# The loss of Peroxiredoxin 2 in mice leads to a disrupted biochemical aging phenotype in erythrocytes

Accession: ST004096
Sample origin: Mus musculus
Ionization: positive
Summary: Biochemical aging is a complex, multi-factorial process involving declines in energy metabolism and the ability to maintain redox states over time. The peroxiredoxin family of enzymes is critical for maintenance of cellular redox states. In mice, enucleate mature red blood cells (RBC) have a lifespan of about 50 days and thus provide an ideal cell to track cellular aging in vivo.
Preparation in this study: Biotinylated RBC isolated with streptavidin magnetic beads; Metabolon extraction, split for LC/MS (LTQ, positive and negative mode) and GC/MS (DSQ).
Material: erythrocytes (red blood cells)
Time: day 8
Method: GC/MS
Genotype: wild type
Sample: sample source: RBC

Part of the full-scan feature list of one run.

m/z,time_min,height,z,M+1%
233.4,3.02,1.7e5,-,-
246.9,3.02,7.6e4,-,-
231.5,3.03,9.0e4,-,-
229.4,3.03,6.7e4,-,-
126.4,3.04,1.2e5,-,-
283.2,3.04,6.1e4,-,-
215.4,3.05,1.3e5,-,-
211.4,3.05,7.9e4,-,-
241.1,3.05,1.8e5,-,-
203.1,3.05,1.7e5,-,-
216.3,3.05,1.7e5,1,21
201.0,3.05,6.8e4,-,-
206.5,3.06,2.1e5,-,-
265.1,3.07,6.9e4,-,-
145.3,3.08,1.4e5,-,-
80.5,3.09,6.6e4,-,-
281.9,3.09,6.7e4,-,-
117.4,3.10,1.2e5,-,-
88.7,3.11,6.6e4,-,-
159.3,3.11,1.6e5,-,-
128.2,3.11,1.1e5,-,-
142.2,3.11,9.3e4,-,-
158.1,3.11,8.3e4,-,-
243.4,3.12,9.6e4,-,-
127.5,3.12,8.1e4,-,-
118.2,3.12,6.1e4,-,-
90.0,3.13,8.5e4,-,-
186.7,3.13,2.5e5,-,-
52.1,3.14,8.2e4,-,-
95.7,3.14,6.4e4,-,-
150.1,3.14,1.5e5,-,-
131.4,3.14,1.2e5,-,-
103.9,3.14,7.8e4,-,-
80.4,3.14,6.4e4,-,-
176.2,3.15,9.2e4,-,-
256.4,3.15,6.4e4,-,-
185.5,3.16,6.9e4,-,-
103.0,3.17,1.4e5,-,-
119.1,3.17,9.6e4,-,-
99.1,3.17,9.6e4,-,-
64.5,3.17,7.6e4,-,-
180.0,3.17,7.0e4,-,-
104.8,3.17,6.4e4,-,-
52.1,3.18,2.9e5,-,-
137.0,3.18,2.3e5,-,-
79.0,3.18,2.2e5,-,-
139.1,3.18,2.2e5,-,-
66.9,3.18,2.1e5,-,-
115.1,3.18,1.8e5,-,-
65.2,3.18,1.6e5,-,-
53.1,3.18,1.3e5,-,-
98.1,3.18,1.2e5,-,-
105.1,3.18,1.2e5,-,-
50.5,3.18,1.1e5,-,-
144.4,3.18,1.1e5,-,-
91.9,3.18,1.1e5,-,-
81.1,3.18,1.0e5,-,-
282.2,3.18,8.8e4,-,-
184.2,3.18,8.4e4,-,-
135.1,3.18,8.2e4,-,-
130.1,3.18,7.5e4,-,-
177.1,3.18,6.2e4,-,-
117.1,3.18,2.5e5,-,-
60.1,3.18,1.8e5,-,-
280.7,3.18,1.2e5,-,-
92.2,3.18,6.6e4,-,-
88.1,3.19,2.4e5,-,-
61.1,3.19,1.2e5,-,-
96.1,3.21,1.1e5,-,-
169.8,3.21,1.0e5,-,-
186.2,3.21,6.6e4,-,-
221.2,3.22,6.8e4,-,-
282.1,3.22,7.6e4,-,-
119.5,3.23,9.3e4,-,-
146.7,3.24,2.7e5,-,-
96.1,3.25,1.1e5,-,-
242.1,3.25,7.7e4,-,-
51.1,3.25,8.6e4,-,-
112.2,3.26,1.0e5,-,-
267.1,3.27,6.6e4,-,-
148.7,3.28,2.1e5,-,-
150.2,3.28,8.5e4,-,-
118.9,3.28,7.4e4,-,-
122.4,3.28,7.1e4,-,-
83.1,3.28,6.3e4,-,-
93.0,3.29,2.6e5,-,-
95.0,3.29,2.3e5,-,-
117.1,3.29,1.7e5,-,-
153.1,3.29,1.6e5,-,-
68.1,3.29,8.3e4,-,-
61.1,3.29,7.3e4,-,-
158.4,3.29,6.5e4,-,-
142.9,3.29,1.5e5,-,-
158.0,3.29,8.3e4,-,-
130.6,3.29,6.9e4,-,-
187.7,3.30,2.4e5,-,-
57.1,3.30,1.7e5,-,-
114.0,3.30,1.1e5,-,-
54.1,3.30,1.0e5,-,-
87.1,3.30,1.0e5,-,-
